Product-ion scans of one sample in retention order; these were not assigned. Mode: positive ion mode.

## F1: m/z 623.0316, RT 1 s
289.9318	7
331.9440	14
351.9528	10
393.9639	26
413.9705	18
415.9662	15
455.9826	23
457.9781	7
475.9909	24
477.9853	41
540.0040	100
541.0062	10
558.0150	37
623.0312	87

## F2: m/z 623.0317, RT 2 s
289.9314	7
331.9444	15
351.9510	11
393.9635	26
413.9711	15
415.9666	16
455.9824	21
457.9781	7
475.9897	26
477.9853	42
540.0042	100
541.0056	11
558.0154	35
623.0315	91

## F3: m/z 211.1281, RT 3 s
70.0361	67
72.0154	14
86.0682	12
98.0339	59
110.0359	12
114.0669	24
123.0006	25
138.1063	100
153.0458	16
154.0539	92
155.1331	15
166.1035	14
183.1302	53
211.1281	55

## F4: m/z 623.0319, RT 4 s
289.9327	8
331.9445	14
351.9521	11
393.9640	25
413.9706	16
415.9663	15
455.9831	21
457.9784	7
475.9895	23
477.9857	39
540.0035	100
541.0076	9
558.0145	32
623.0317	89

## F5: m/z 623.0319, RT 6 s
289.9326	8
331.9446	14
351.9517	10
393.9634	27
413.9708	17
415.9667	17
455.9831	23
457.9795	7
475.9907	25
477.9855	41
540.0042	100
541.0062	10
558.0153	37
623.0314	95

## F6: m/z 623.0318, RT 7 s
289.9318	9
331.9449	15
351.9528	9
393.9638	26
413.9712	16
415.9671	14
455.9830	23
457.9790	7
475.9898	25
477.9849	40
540.0042	100
541.0071	10
558.0149	34
623.0316	81

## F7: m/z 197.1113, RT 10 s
70.0360	65
72.0523	13
72.9080	15
98.0333	27
98.9500	34
124.0885	38
124.9961	13
132.9362	32
136.9974	14
150.9471	27
153.0453	24
154.0531	100
169.1147	24
197.1114	29

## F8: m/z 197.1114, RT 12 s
70.0358	63
72.0517	14
72.9085	23
98.0334	33
98.9490	24
124.0884	40
132.9352	64
137.0488	15
142.9313	17
150.9479	46
153.0444	17
154.0529	100
169.1143	30
197.1114	20

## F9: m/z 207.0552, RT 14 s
70.9285	17
72.9080	36
102.9230	22
102.9811	25
116.9403	22
120.9931	38
132.9351	100
133.0123	70
139.0053	28
142.9307	25
146.9520	36
150.9486	85
151.0239	23
164.9654	40

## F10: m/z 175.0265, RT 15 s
82.9702	20
84.9854	16
98.9493	16
100.9829	69
102.9986	34
110.9795	14
115.0001	23
118.9953	100
120.9912	16
121.0111	25
133.0118	57
137.0079	71
151.0247	28
175.0263	15

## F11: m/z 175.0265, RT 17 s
72.9084	14
82.9705	13
96.9861	13
98.9499	17
100.9837	48
102.9981	25
114.9998	13
118.9951	100
120.9872	13
132.9361	13
133.0118	31
137.0076	43
138.9967	14
151.0247	17

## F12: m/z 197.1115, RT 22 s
70.0360	53
72.9089	18
98.0340	47
98.9496	29
100.0511	15
124.0898	54
124.9958	27
132.9359	64
141.1165	21
150.9482	42
153.0459	26
154.0528	100
169.1130	22
197.1118	35

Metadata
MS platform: impact HD
Preparation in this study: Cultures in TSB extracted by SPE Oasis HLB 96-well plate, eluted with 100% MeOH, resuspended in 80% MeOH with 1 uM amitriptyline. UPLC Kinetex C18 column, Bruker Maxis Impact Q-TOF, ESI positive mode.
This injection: run type: pooled QC
Title: Human Skin Microbiome Isolates
